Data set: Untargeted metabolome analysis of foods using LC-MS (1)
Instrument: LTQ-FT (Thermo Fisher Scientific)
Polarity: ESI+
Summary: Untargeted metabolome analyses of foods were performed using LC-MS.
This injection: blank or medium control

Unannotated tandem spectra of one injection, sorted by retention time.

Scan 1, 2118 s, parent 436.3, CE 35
227.7; 0.05 / 260.4; 0.12 / 376.2; 0.04 / 391.1; 1.00

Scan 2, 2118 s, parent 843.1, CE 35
233.6; 0.32 / 725.8; 0.28 / 801.4; 1.00 / 827.0; 0.36

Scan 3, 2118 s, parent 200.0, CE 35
82.7; 0.03 / 83.9; 0.03 / 96.9; 0.03 / 108.0; 0.02
158.9; 1.00 / 176.9; 0.04 / 181.4; 0.04 / 182.0; 0.05

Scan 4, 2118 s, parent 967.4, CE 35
546.0; 0.70 / 910.3; 1.00 / 929.9; 0.12 / 931.1; 0.18

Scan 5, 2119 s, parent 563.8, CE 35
259.5; 0.23 / 278.9; 0.11 / 488.5; 0.28 / 517.1; 0.99
519.7; 0.24 / 521.2; 1.00 / 527.3; 0.13 / 528.9; 0.13
542.9; 0.10 / 545.2; 0.10 / 546.5; 0.25

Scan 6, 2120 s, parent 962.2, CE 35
836.8; 0.36 / 925.8; 1.00 / 944.4; 0.33 / 954.1; 0.50

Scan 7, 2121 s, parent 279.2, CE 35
148.9; 0.14 / 167.0; 0.18 / 203.1; 0.03 / 204.8; 1.00
222.9; 0.02 / 237.5; 0.03 / 243.2; 0.03 / 261.1; 0.08
263.3; 0.02

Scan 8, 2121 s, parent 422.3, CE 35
319.4; 0.03 / 344.2; 0.03 / 362.3; 0.02 / 373.4; 0.08
379.2; 0.04 / 386.8; 0.03 / 391.0; 1.00 / 398.9; 0.04
404.0; 0.13 / 409.4; 0.10 / 412.6; 0.03

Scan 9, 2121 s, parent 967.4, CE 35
558.4; 0.74 / 580.7; 0.16 / 664.2; 0.76 / 707.0; 0.58
808.4; 1.00 / 902.6; 0.19 / 967.0; 0.30

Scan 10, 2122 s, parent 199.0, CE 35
68.9; 0.33 / 80.9; 0.14 / 82.9; 0.29 / 85.0; 0.17
97.0; 0.50 / 100.1; 0.47 / 107.1; 0.41 / 110.9; 0.49
114.2; 0.22 / 121.1; 0.22 / 139.1; 0.15 / 157.8; 1.00
163.1; 0.18 / 180.9; 0.96

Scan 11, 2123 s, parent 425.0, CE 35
293.3; 0.13 / 297.1; 0.15 / 301.2; 0.12 / 329.2; 0.12
339.4; 0.09 / 367.1; 0.34 / 379.2; 0.19 / 381.1; 0.14
383.8; 0.21 / 406.4; 0.10 / 407.1; 1.00 / 409.8; 0.31
412.3; 0.32 / 414.1; 0.11

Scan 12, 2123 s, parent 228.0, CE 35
186.9; 1.00 / 207.0; 0.02 / 208.0; 0.02 / 210.1; 0.10

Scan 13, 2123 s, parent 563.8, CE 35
152.0; 0.14 / 244.9; 0.22 / 304.0; 0.33 / 339.3; 0.24
389.1; 1.00 / 491.8; 0.48 / 517.6; 0.15 / 520.3; 0.35
522.4; 0.72 / 543.9; 0.47 / 546.0; 0.23 / 552.0; 0.53
554.4; 0.43 / 563.5; 0.26

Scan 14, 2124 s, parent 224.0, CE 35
179.9; 0.02 / 183.0; 1.00 / 193.2; 0.06 / 200.8; 0.05
206.1; 0.06 / 207.2; 0.41 / 208.1; 0.03

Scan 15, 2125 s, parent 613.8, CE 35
465.2; 0.14 / 504.7; 0.14 / 567.8; 0.11 / 595.9; 0.74
599.0; 1.00

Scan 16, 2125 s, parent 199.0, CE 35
72.0; 0.19 / 79.1; 0.23 / 81.0; 0.38 / 83.0; 0.55
94.0; 0.20 / 97.0; 0.42 / 100.0; 0.18 / 107.0; 0.29
111.1; 0.38 / 121.1; 0.24 / 128.0; 0.20 / 157.9; 0.99
163.2; 0.38 / 181.0; 1.00

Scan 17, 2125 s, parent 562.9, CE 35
521.7; 0.20 / 535.9; 0.24 / 542.0; 1.00

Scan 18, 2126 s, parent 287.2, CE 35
124.7; 0.17 / 174.9; 0.25 / 177.1; 0.17 / 187.2; 0.18
189.0; 0.11 / 198.9; 0.30 / 225.2; 0.20 / 227.1; 0.21
229.0; 0.35 / 241.2; 0.22 / 241.8; 0.22 / 246.0; 0.53
257.0; 0.20 / 269.1; 1.00

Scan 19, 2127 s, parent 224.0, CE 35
176.9; 0.05 / 178.0; 0.03 / 182.9; 1.00 / 193.1; 0.02
200.4; 0.08 / 201.1; 0.10 / 206.1; 0.11 / 207.1; 0.50

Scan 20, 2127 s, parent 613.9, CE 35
236.9; 0.25 / 512.4; 0.45 / 555.5; 0.88 / 593.2; 1.00
595.9; 0.25

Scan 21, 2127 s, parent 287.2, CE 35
109.1; 0.14 / 111.0; 0.13 / 199.3; 1.00 / 205.0; 0.19
213.1; 0.24 / 225.2; 0.27 / 227.6; 0.39 / 241.0; 0.65
243.0; 0.36 / 243.9; 0.21 / 245.9; 0.16 / 259.1; 0.20
269.1; 0.88 / 272.8; 0.17

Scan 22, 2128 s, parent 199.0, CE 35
68.8; 0.14 / 83.0; 0.24 / 84.1; 0.14 / 84.9; 0.14
95.9; 0.14 / 96.9; 0.37 / 114.0; 0.17 / 121.0; 0.16
139.1; 0.30 / 152.8; 0.30 / 155.3; 0.15 / 157.9; 1.00
163.3; 0.14 / 181.0; 0.84

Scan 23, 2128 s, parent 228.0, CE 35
130.1; 0.03 / 144.1; 0.03 / 186.9; 1.00 / 200.0; 0.03
216.0; 0.03

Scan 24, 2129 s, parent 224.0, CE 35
165.1; 0.03 / 180.0; 0.04 / 180.8; 0.04 / 182.9; 1.00
200.6; 0.05 / 206.1; 0.03 / 207.1; 0.52 / 207.9; 0.06

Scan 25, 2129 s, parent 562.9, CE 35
460.3; 0.69 / 470.9; 1.00 / 490.8; 0.10 / 500.0; 0.11
510.4; 0.38 / 514.1; 0.37 / 517.2; 0.43 / 518.5; 0.29
526.7; 0.41 / 533.9; 0.14 / 544.1; 0.33 / 545.7; 0.49
547.8; 0.27 / 562.9; 0.17

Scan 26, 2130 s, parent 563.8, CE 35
310.2; 0.37 / 348.1; 0.70 / 420.4; 0.24 / 438.8; 1.00
545.7; 0.45

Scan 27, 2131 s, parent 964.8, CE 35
290.1; 0.66 / 687.0; 1.00

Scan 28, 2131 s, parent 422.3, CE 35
342.0; 0.08 / 377.6; 0.20 / 391.2; 1.00 / 404.1; 0.05
406.6; 0.04

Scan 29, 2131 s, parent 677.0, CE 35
215.4; 0.27 / 226.1; 0.21 / 657.0; 1.00

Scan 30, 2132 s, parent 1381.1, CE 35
460.8; 1.00

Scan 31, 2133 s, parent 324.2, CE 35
268.2; 1.00

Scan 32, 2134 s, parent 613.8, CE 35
599.2; 1.00

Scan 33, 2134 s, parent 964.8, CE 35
799.5; 0.41 / 828.7; 1.00 / 936.7; 0.71 / 947.3; 0.82

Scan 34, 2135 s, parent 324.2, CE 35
212.1; 0.02 / 268.1; 1.00

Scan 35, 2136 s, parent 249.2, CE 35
100.9; 0.05 / 114.8; 0.31 / 116.9; 0.05 / 132.8; 0.02
172.9; 1.00 / 174.9; 0.11 / 190.9; 0.04 / 192.8; 0.03
203.0; 0.06 / 229.3; 0.02 / 230.5; 0.03 / 231.1; 0.13
246.2; 0.04

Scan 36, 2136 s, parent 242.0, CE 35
113.0; 0.02 / 151.1; 0.03 / 158.1; 0.02 / 198.3; 0.02
200.9; 1.00 / 205.7; 0.03 / 210.0; 0.06 / 213.3; 0.06
218.8; 0.03 / 224.2; 0.26 / 225.2; 0.04

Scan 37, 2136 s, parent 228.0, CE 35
114.1; 0.04 / 172.3; 0.08 / 181.9; 0.04 / 186.8; 1.00
191.0; 0.03 / 204.6; 0.02 / 209.1; 0.04 / 210.1; 0.09
210.9; 0.02

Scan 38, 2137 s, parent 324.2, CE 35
212.0; 0.03 / 268.1; 1.00

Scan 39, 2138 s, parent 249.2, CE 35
100.8; 0.05 / 114.8; 0.24 / 116.9; 0.14 / 136.9; 0.02
158.8; 0.06 / 173.0; 1.00 / 174.7; 0.12 / 191.1; 0.04
202.8; 0.04 / 209.0; 0.09 / 221.1; 0.05 / 225.0; 0.03
231.1; 0.14 / 232.0; 0.02

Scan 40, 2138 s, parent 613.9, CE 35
613.7; 1.00

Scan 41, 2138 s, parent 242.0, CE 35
135.2; 0.04 / 138.9; 0.03 / 148.9; 0.03 / 155.1; 0.03
184.1; 0.03 / 196.1; 0.03 / 200.8; 1.00 / 204.9; 0.03
206.2; 0.09 / 224.2; 0.10 / 225.0; 0.06

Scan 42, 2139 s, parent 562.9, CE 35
216.3; 0.21 / 279.9; 0.36 / 329.3; 0.55 / 438.9; 0.16
474.4; 0.16 / 504.2; 0.10 / 504.9; 0.16 / 521.9; 0.16
526.0; 0.14 / 553.9; 1.00

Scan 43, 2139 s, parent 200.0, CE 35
97.1; 0.03 / 111.2; 0.02 / 139.9; 0.03 / 157.9; 0.06
158.9; 1.00 / 182.2; 0.02

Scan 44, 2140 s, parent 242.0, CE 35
200.9; 1.00 / 224.0; 0.41

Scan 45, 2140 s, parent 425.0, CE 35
339.2; 1.00 / 384.2; 0.70 / 403.9; 0.34

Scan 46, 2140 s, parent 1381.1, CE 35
409.2; 0.22 / 862.0; 1.00 / 883.7; 0.35 / 911.5; 0.35
1132.3; 0.57

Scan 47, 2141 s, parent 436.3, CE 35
260.6; 0.10 / 305.3; 0.04 / 390.9; 1.00 / 395.3; 0.03
417.7; 0.09 / 419.3; 0.09

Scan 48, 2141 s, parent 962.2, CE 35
587.3; 0.22 / 699.4; 0.28 / 758.6; 0.54 / 804.0; 0.29
926.9; 1.00

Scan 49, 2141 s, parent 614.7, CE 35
268.7; 0.24 / 271.0; 0.27 / 331.9; 0.65 / 341.4; 0.25
355.2; 0.43 / 554.4; 0.63 / 560.2; 0.39 / 577.2; 0.26
578.0; 0.30 / 589.3; 0.21 / 596.0; 1.00 / 598.0; 0.36

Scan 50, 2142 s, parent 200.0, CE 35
83.0; 0.04 / 96.9; 0.03 / 97.9; 0.04 / 129.0; 0.04
142.2; 0.04 / 158.9; 1.00 / 171.0; 0.02 / 176.5; 0.04
181.9; 0.05 / 183.0; 0.05

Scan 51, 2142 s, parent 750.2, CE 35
255.7; 1.00 / 615.9; 0.31 / 733.0; 0.31

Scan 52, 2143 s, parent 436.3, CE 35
169.1; 0.02 / 252.3; 0.09 / 260.1; 0.02 / 279.0; 0.02
315.3; 0.03 / 389.8; 0.05 / 391.1; 1.00 / 395.5; 0.04
404.0; 0.06 / 417.9; 0.02 / 419.2; 0.09

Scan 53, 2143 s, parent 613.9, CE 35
352.3; 0.34 / 515.2; 0.32 / 523.7; 0.21 / 552.2; 0.22
566.4; 0.39 / 572.6; 0.64 / 591.5; 0.87 / 595.9; 1.00
603.2; 0.54 / 614.0; 0.23

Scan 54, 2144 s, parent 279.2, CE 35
149.1; 0.24 / 167.0; 0.11 / 189.2; 0.04 / 201.0; 0.10
204.3; 0.39 / 204.9; 1.00 / 233.0; 0.03 / 237.9; 0.04
251.3; 0.09 / 259.2; 0.03 / 261.0; 0.03

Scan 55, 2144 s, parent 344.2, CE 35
325.6; 0.17 / 327.2; 1.00

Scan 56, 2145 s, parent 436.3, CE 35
149.1; 0.03 / 260.1; 0.03 / 279.2; 0.02 / 312.7; 0.02
325.2; 0.02 / 355.1; 0.03 / 389.7; 0.04 / 391.0; 1.00
391.6; 0.05 / 401.0; 0.05 / 405.8; 0.03 / 419.3; 0.04
427.2; 0.07

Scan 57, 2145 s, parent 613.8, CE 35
391.8; 0.30 / 516.1; 0.18 / 526.6; 0.71 / 566.2; 0.16
591.4; 1.00 / 600.5; 0.66

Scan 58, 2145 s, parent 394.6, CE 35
150.8; 0.35 / 253.1; 0.71 / 353.9; 0.83 / 358.9; 1.00
375.9; 0.24 / 376.8; 0.41 / 377.7; 0.24 / 380.3; 0.65

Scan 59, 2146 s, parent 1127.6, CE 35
821.4; 1.00

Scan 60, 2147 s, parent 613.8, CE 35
240.8; 0.64 / 551.1; 1.00

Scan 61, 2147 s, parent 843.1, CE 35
485.5; 1.00 / 790.2; 0.60

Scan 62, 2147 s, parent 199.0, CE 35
67.1; 0.15 / 67.8; 0.13 / 100.0; 0.33 / 128.2; 0.17
129.0; 0.12 / 140.2; 0.14 / 142.2; 0.17 / 153.0; 0.23
158.0; 1.00 / 162.6; 0.12 / 170.2; 0.15 / 180.6; 0.38
181.3; 0.57 / 188.9; 0.13

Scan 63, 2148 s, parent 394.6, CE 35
168.0; 0.30 / 259.0; 0.43 / 265.2; 0.54 / 292.7; 0.23
310.9; 0.20 / 317.3; 0.34 / 338.7; 0.93 / 340.7; 0.22
367.3; 0.69 / 376.9; 1.00 / 385.8; 0.53

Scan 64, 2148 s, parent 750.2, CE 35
613.1; 0.85 / 704.1; 1.00 / 731.7; 0.72

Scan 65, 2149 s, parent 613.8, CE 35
405.3; 0.11 / 443.2; 0.13 / 501.3; 0.23 / 508.3; 0.30
571.3; 1.00 / 587.4; 0.06 / 595.3; 0.22 / 613.8; 0.08

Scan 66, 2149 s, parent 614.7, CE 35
380.2; 0.46 / 571.0; 1.00 / 574.6; 0.98 / 596.0; 0.40

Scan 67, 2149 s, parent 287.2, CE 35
130.9; 0.10 / 148.2; 0.06 / 151.0; 0.19 / 152.6; 0.10
174.9; 0.07 / 184.3; 0.10 / 187.3; 0.09 / 199.1; 0.18
223.1; 0.21 / 242.1; 0.14 / 258.9; 0.09 / 269.2; 1.00
271.2; 0.05 / 278.8; 0.13

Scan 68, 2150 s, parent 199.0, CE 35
68.9; 0.13 / 82.9; 0.21 / 96.2; 0.26 / 97.1; 0.17
98.0; 0.17 / 106.9; 0.44 / 110.8; 0.33 / 115.2; 0.15
121.9; 0.12 / 128.0; 0.14 / 136.0; 0.15 / 158.0; 1.00
163.0; 0.18 / 181.0; 0.59

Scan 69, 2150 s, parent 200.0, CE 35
87.3; 0.03 / 98.0; 0.04 / 109.1; 0.03 / 158.9; 1.00
182.2; 0.09

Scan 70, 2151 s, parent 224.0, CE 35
183.0; 1.00 / 200.7; 0.06 / 206.4; 0.03 / 207.1; 0.57
212.4; 0.04

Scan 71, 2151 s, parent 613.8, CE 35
374.9; 0.97 / 397.3; 1.00 / 449.2; 0.97 / 567.9; 0.76
594.9; 0.75

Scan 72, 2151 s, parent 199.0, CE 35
73.9; 0.09 / 82.9; 0.28 / 90.9; 0.09 / 94.9; 0.09
97.0; 0.27 / 99.9; 0.19 / 111.0; 0.14 / 128.1; 0.15
138.8; 0.26 / 143.4; 0.09 / 158.0; 0.76 / 163.2; 0.15
175.5; 0.14 / 181.1; 1.00

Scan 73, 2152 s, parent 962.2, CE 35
309.5; 1.00

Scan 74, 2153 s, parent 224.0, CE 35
168.1; 0.02 / 178.0; 0.02 / 180.1; 0.03 / 182.9; 1.00
196.2; 0.03 / 200.8; 0.13 / 207.1; 0.73 / 208.1; 0.04
211.8; 0.03

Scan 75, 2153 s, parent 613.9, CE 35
524.9; 0.15 / 555.9; 0.23 / 568.0; 0.79 / 571.8; 0.81
572.8; 0.46 / 578.0; 0.56 / 589.6; 0.54 / 590.5; 0.50
595.3; 0.98 / 596.0; 0.32 / 600.8; 1.00

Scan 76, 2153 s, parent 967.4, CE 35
258.7; 0.32 / 523.4; 0.44 / 567.1; 0.57 / 858.1; 1.00
948.4; 0.89

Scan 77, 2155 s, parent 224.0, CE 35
164.9; 0.02 / 168.1; 0.04 / 178.3; 0.02 / 179.2; 0.02
182.9; 1.00 / 189.0; 0.04 / 200.8; 0.09 / 203.0; 0.05
206.9; 0.37 / 224.1; 0.04

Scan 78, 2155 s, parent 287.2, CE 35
125.1; 0.30 / 183.2; 0.08 / 189.3; 0.35 / 198.9; 0.26
213.2; 0.11 / 223.0; 0.17 / 224.8; 0.22 / 245.8; 1.00
269.2; 0.38 / 278.0; 0.33

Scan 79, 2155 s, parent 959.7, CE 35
933.2; 1.00

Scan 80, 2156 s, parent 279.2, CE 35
137.9; 0.10 / 166.9; 0.17 / 204.7; 1.00 / 205.4; 0.05
223.0; 0.02 / 225.3; 0.12 / 233.1; 0.02 / 235.1; 0.12
237.1; 0.07 / 237.9; 0.13 / 243.2; 0.03 / 251.4; 0.06
261.4; 0.05 / 270.2; 0.13

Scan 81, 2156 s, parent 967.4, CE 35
540.2; 1.00

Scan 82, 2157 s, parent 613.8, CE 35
174.0; 0.12 / 269.8; 0.16 / 326.0; 0.76 / 464.3; 0.46
559.4; 0.37 / 568.0; 1.00 / 586.7; 0.71 / 596.0; 0.35
604.8; 0.71

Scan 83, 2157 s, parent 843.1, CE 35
598.1; 1.00

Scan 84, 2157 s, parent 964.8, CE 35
398.8; 0.56 / 850.6; 0.52 / 904.5; 1.00 / 946.7; 0.41
955.7; 0.86

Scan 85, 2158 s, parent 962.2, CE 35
442.2; 0.40 / 870.6; 0.59 / 896.6; 1.00 / 944.0; 0.16

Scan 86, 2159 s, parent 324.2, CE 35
212.0; 0.03 / 268.2; 1.00

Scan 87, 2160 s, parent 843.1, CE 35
830.5; 1.00

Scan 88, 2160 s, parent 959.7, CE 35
590.4; 0.35 / 640.7; 1.00 / 665.5; 0.32 / 707.9; 0.68

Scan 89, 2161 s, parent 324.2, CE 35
212.1; 0.03 / 268.1; 1.00

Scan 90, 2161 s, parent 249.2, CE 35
70.4; 0.02 / 100.2; 0.03 / 114.7; 0.39 / 117.0; 0.09
132.7; 0.04 / 168.4; 0.02 / 172.9; 1.00 / 174.9; 0.10
185.0; 0.05 / 189.1; 0.05 / 226.7; 0.03 / 228.8; 0.12
230.9; 0.14

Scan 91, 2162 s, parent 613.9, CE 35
182.6; 0.28 / 410.9; 0.45 / 576.0; 0.46 / 590.5; 1.00
596.1; 0.66
